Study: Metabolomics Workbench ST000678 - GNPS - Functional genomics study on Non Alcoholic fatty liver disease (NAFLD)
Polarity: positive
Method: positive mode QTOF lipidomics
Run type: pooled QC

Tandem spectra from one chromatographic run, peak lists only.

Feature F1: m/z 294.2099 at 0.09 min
#mass/charge|I(rel)
161.0906|100
221.1115|66
277.1754|63
203.1009|59
235.1613|18
277.2043|14
133.0975|11
259.1197|9
259.1534|9
157.0437|8
252.1637|7
238.1340|7
193.1099|7
146.0672|7
276.1576|6
123.0419|6
151.0892|6
168.1054|6
252.1262|6
217.1426|5
145.0578|5
177.0908|5
165.0518|5
277.2227|5
203.1226|5
165.0863|5
211.1198|4
235.1481|4

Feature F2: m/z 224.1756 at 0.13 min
#mass/charge|I(rel)
224.1779|100
207.1562|38
182.1280|34
165.0539|13
149.0239|12
189.1055|11
154.0985|8
150.0311|8
123.0538|7
93.0736|6
145.0943|6
123.9646|5
91.0605|5
164.1116|4
147.0517|4
140.0412|4
77.0349|2
139.0067|2
119.0870|2

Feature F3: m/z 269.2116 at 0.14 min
#mass/charge|I(rel)
166.9517|100
164.9534|75
252.1751|74
168.0769|70
126.0223|52
215.1947|45
211.1003|45
195.1002|43
185.0920|42
133.1032|36
227.1466|35
127.0822|35
215.1792|34
194.9514|32
166.9672|30
149.0947|28
145.0994|28
139.0799|27
233.1817|24
119.0832|17
109.1037|16
251.1955|12
59.0575|12
227.1376|12
178.0854|10
128.9530|9

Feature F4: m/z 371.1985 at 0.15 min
#mass/charge|I(rel)
59.0625|100
371.1947|74
268.9742|33
129.0530|22
354.3656|20
353.2612|13
308.9873|12
147.0705|11
356.2213|10
259.1938|6
111.0518|6
241.1806|5
101.0615|5

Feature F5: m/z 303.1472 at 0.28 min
#mass/charge|I(rel)
59.0614|100
220.9654|91
268.1906|66
286.1624|60
286.1952|50
285.1544|50
138.9630|48
242.9816|43
88.1106|43
182.9678|31
180.9701|28
199.0180|26
242.9455|24
128.9517|17
268.1537|16
247.0640|15
244.9250|15
242.9642|13
286.2652|13
182.9817|13
286.1289|13
154.9115|12
102.0861|12
201.9657|11
286.2370|10
285.2231|10
155.0275|10

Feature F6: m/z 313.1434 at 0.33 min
#mass/charge|I(rel)
149.0183|100
91.0522|74
205.0792|33
239.0645|5

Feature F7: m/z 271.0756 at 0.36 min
#mass/charge|I(rel)
114.8931|100
112.8954|83
96.9221|23
271.0782|22
137.0631|6
140.0690|6
152.0711|5
154.8803|5

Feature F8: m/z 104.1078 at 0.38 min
#mass/charge|I(rel)
104.1048|100
60.0817|47
58.0662|32
59.0734|3

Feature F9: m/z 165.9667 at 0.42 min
#mass/charge|I(rel)
120.0807|100
103.0553|23
165.9678|22
77.0395|8

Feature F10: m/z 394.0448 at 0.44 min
#mass/charge|I(rel)
296.0659|100
394.0444|13
236.9913|9
195.9799|7
237.9897|6
319.8874|6
104.1084|6
197.9784|5
296.0286|4

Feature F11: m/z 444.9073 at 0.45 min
#mass/charge|I(rel)
166.9516|100
346.9314|99
444.9088|61
316.9217|27
136.9414|27
265.1319|23
264.9333|17
346.9973|15
234.9161|13
59.0635|12
385.1099|11
248.9589|11
222.9905|10
165.9651|8
347.1228|7
371.1344|7
218.9517|6
218.9390|5
362.9460|5
281.1313|5
362.9195|5
191.9825|5
303.0336|4
280.9055|4
201.9354|4
385.0644|4

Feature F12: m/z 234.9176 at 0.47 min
#mass/charge|I(rel)
136.9397|100
234.9167|30

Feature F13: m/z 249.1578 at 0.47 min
#mass/charge|I(rel)
249.1579|100
166.9505|20
203.0452|4
150.9745|3
231.1030|1

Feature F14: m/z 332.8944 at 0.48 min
#mass/charge|I(rel)
136.9392|100
234.9172|87
332.8936|37

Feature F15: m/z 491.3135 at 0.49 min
#mass/charge|I(rel)
409.1620|100
104.1073|41
265.1294|32
392.9019|12
105.1093|9
311.1200|8
489.7279|4
235.0603|4
430.9575|4

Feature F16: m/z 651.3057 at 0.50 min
#mass/charge|I(rel)
425.1364|100
265.1303|52
651.3056|26

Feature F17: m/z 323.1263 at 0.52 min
#mass/charge|I(rel)
323.1248|100
262.9851|5
305.2000|4
166.9507|4
263.1138|4
195.9722|3
138.9352|3
306.2332|2
241.1778|2
240.0287|2
207.0206|2
193.0824|2
176.8731|2
112.9025|2
305.2781|1
278.9802|1
263.0057|1
139.1103|1
240.0605|1
123.1210|1
177.1252|1
265.1422|1
264.1641|1
240.9327|1
104.9843|1
104.9981|1
98.0963|1
180.9699|1

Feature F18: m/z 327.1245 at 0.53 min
#mass/charge|I(rel)
327.1244|100
98.9827|34
250.9988|26
174.9906|23
310.2323|12
309.2153|8
207.9892|8
251.0507|6
215.0248|6
152.0582|5
310.1779|5
233.0321|5
191.1047|4
309.1509|4
59.0621|3
245.0327|3
267.1536|3
197.0397|3
137.0306|3
88.1122|2
123.0419|2
77.0150|2
267.0994|2
157.0963|2
197.1199|2
117.0934|2
281.1509|2
269.1736|2

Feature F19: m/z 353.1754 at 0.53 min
#mass/charge|I(rel)
353.1725|100
335.2392|4
336.2505|4
136.9384|4
309.1330|4
180.0988|4
292.9164|3
160.0399|3
221.1190|3
284.9719|3
309.1212|3
128.0517|3
309.1137|3
248.9421|2
271.1321|2
270.0341|2
255.0999|2
255.1872|2
232.0857|2
218.9416|2
336.2840|2
325.2796|2
59.0677|2
318.1752|2
112.8934|2
75.0967|2
174.0538|1
279.1075|1

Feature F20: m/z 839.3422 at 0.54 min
#mass/charge|I(rel)
453.1669|100
425.1358|45
839.3414|15

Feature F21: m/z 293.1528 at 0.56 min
#mass/charge|I(rel)
293.1525|100
149.0179|9
232.9704|7
112.8966|6
237.1102|6
233.1777|5
275.2127|5
123.0810|3
235.1626|3
120.0780|3
138.0591|2
233.1615|2
180.1028|2
84.0822|2
146.1243|2
133.0660|2
257.1871|2
275.1611|1
137.0576|1
120.0463|1
251.1600|1

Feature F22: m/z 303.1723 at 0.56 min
#mass/charge|I(rel)
303.1733|100
200.1541|34
286.1473|15
142.1580|6
157.1076|3
183.1213|3
116.0146|2
162.0227|2
154.1605|2
136.9413|2
130.0484|2
81.0697|2
220.9436|2
166.1602|1

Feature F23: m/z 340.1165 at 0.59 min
#mass/charge|I(rel)
340.1171|100
305.1153|11
323.1961|5
323.2392|5
323.2601|5
219.1686|4
222.1935|4
323.1292|4
323.1501|4
88.1155|3
302.2935|3
149.0218|3
322.1833|3
81.0685|2
302.2808|2
89.0639|2
195.1204|2
193.0126|2
171.0793|2
281.1445|2
263.1965|2
209.1745|2
208.0172|2
159.1248|1
219.1805|1
131.0475|1
210.2158|1
165.0880|1

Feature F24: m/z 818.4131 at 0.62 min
#mass/charge|I(rel)
415.2127|100
432.2397|57
818.4133|37
387.1810|28
404.2083|17
119.0857|9
281.1401|4

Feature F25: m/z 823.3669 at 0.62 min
#mass/charge|I(rel)
437.1945|100
823.3680|36
409.1623|28
453.1704|7

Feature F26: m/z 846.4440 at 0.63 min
#mass/charge|I(rel)
415.2126|100
432.2393|52
846.4449|24
119.0861|11
281.1398|8

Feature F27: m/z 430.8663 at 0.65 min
#mass/charge|I(rel)
133.0639|100
297.1347|95
279.1222|21
415.2128|11
151.0748|5
129.0571|5

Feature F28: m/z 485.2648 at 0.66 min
#mass/charge|I(rel)
485.2628|100
71.0620|25
468.3137|2
483.7274|2
417.2192|1
119.0879|1

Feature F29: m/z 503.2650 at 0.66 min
#mass/charge|I(rel)
89.1089|100
88.1130|77
72.0825|44
415.2166|4

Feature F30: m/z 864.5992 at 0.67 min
#mass/charge|I(rel)
415.2108|100
453.1730|84
416.2109|80
432.2408|78
417.2146|76
433.2361|73
450.2388|53
577.5185|41
450.2542|37
431.2083|35
450.1636|33
415.2306|31
434.2492|21
565.5082|21
591.5055|17
119.0873|17
449.2380|17
450.1838|15
437.1945|15
279.1158|12
449.2204|11
329.1936|10
454.1741|9
565.5334|8
133.0666|8
450.1965|7
434.2277|7
432.1860|7

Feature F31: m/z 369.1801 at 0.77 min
#mass/charge|I(rel)
313.1191|100
369.1841|75
257.0592|11
83.0497|9
175.0154|6
352.2772|4
227.0478|4

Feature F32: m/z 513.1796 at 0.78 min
#mass/charge|I(rel)
513.1800|100
453.1609|34
379.1082|6
319.0872|5
415.2182|3
99.0913|3
233.0464|2
245.0385|2
259.0655|2
289.0742|2
215.0367|2
455.1652|2
185.0105|2

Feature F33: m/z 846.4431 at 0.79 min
#mass/charge|I(rel)
415.2134|100
432.2401|30
846.4467|22
119.0861|9
281.1388|6

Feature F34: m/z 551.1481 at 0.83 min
#mass/charge|I(rel)
453.1655|100
491.1241|37
551.1415|34

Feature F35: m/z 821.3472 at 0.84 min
#mass/charge|I(rel)
453.1677|100
821.3563|29
437.1947|19
407.1827|14
407.1376|12

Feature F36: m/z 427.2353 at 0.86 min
#mass/charge|I(rel)
427.2369|100
59.0629|22
410.3311|1

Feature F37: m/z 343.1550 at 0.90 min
#mass/charge|I(rel)
163.0751|100
302.1450|55
105.0335|24
301.1454|7
234.0643|5
59.0631|4

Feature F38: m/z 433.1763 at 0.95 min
#mass/charge|I(rel)
416.2144|100
119.0854|28
120.0887|16
135.0795|12
282.1432|10
433.1799|8
281.1379|8
133.0635|6
136.0831|5
415.2097|5

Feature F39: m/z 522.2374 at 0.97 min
#mass/charge|I(rel)
449.1505|100
393.0858|30
505.2229|26
337.0235|8
105.0684|4
260.9926|4

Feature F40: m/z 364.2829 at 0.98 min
#mass/charge|I(rel)
364.2862|100
88.1122|91
329.2699|26
347.3274|14
322.9824|10
347.2741|9
304.0123|9
155.0712|6
347.2549|6
107.0802|6
207.1145|6
305.1787|6
251.0425|5
209.1262|5
347.1325|5
152.0549|5
84.0795|5
329.2018|5
281.1419|4

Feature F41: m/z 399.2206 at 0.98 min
#mass/charge|I(rel)
343.1291|100
287.0703|23
317.1143|18
119.0857|18
227.0471|8
283.1162|5
235.1439|5
129.0714|4

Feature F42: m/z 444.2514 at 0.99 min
#mass/charge|I(rel)
427.2109|100
399.1971|61
119.0843|57
343.1312|41
59.0619|29
427.3767|16
185.1120|11
133.0669|10
409.3472|8
102.1270|6
279.1257|5
203.1289|4
251.1282|4
427.1561|4

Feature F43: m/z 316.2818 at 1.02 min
#mass/charge|I(rel)
281.2476|100
299.2580|43
263.2368|15
245.2249|7
253.2526|6

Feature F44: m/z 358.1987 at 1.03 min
#mass/charge|I(rel)
341.0952|100
358.2032|37
256.9646|33
149.0246|6
298.1721|6
59.0639|5
341.1818|5
313.1480|4
341.2702|4
313.1399|4

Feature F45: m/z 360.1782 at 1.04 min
#mass/charge|I(rel)
163.0747|100
343.1514|22
105.0344|18
301.1419|8

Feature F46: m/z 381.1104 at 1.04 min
#mass/charge|I(rel)
381.1097|100
102.1284|30
103.1307|23
239.1419|11
184.0740|8
103.0881|4
364.2988|4
133.0654|3
260.9515|2
364.3284|1
280.1632|1

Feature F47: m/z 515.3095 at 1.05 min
#mass/charge|I(rel)
515.3124|100
59.0636|10
457.2917|4
164.0930|2
100.1142|2
457.2189|2
457.2521|2
265.1147|1
117.0997|1
101.1148|1
88.1158|1
119.0824|1
173.1294|1
381.1636|1
237.0974|1
101.0730|1
101.1064|1

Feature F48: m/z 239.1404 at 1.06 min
#mass/charge|I(rel)
239.1427|100
163.0755|24
197.0880|21
105.0325|15
197.1446|11
221.1824|10
127.0789|8
128.0322|7
77.0406|7
155.0432|7
59.0637|7
180.9794|7
127.0514|6
221.2032|6
197.1152|6
155.0820|5
155.0970|4
152.0687|4
59.0520|4
125.1310|4
123.0916|4
209.1025|4
170.0791|3
170.0924|3
154.0901|3
119.0804|3
222.1614|2
156.0670|2

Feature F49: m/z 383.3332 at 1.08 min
#mass/charge|I(rel)
383.3310|100
301.1409|40
366.3145|3
366.2740|2
133.0614|2
249.1160|2
81.0693|2
184.0757|2

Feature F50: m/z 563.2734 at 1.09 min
#mass/charge|I(rel)
563.2720|100
483.4062|4
459.2061|3
59.0607|2
285.1660|2
59.0674|2
505.1189|2
503.2032|1
462.2022|1
157.0887|1

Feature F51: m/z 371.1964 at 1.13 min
#mass/charge|I(rel)
371.1962|100
59.0621|95
353.3358|15
268.2613|9
185.1321|9
336.2891|8
353.2623|7
221.1441|7
310.3064|6
185.1005|6
185.0928|5
280.1062|5
221.1603|4
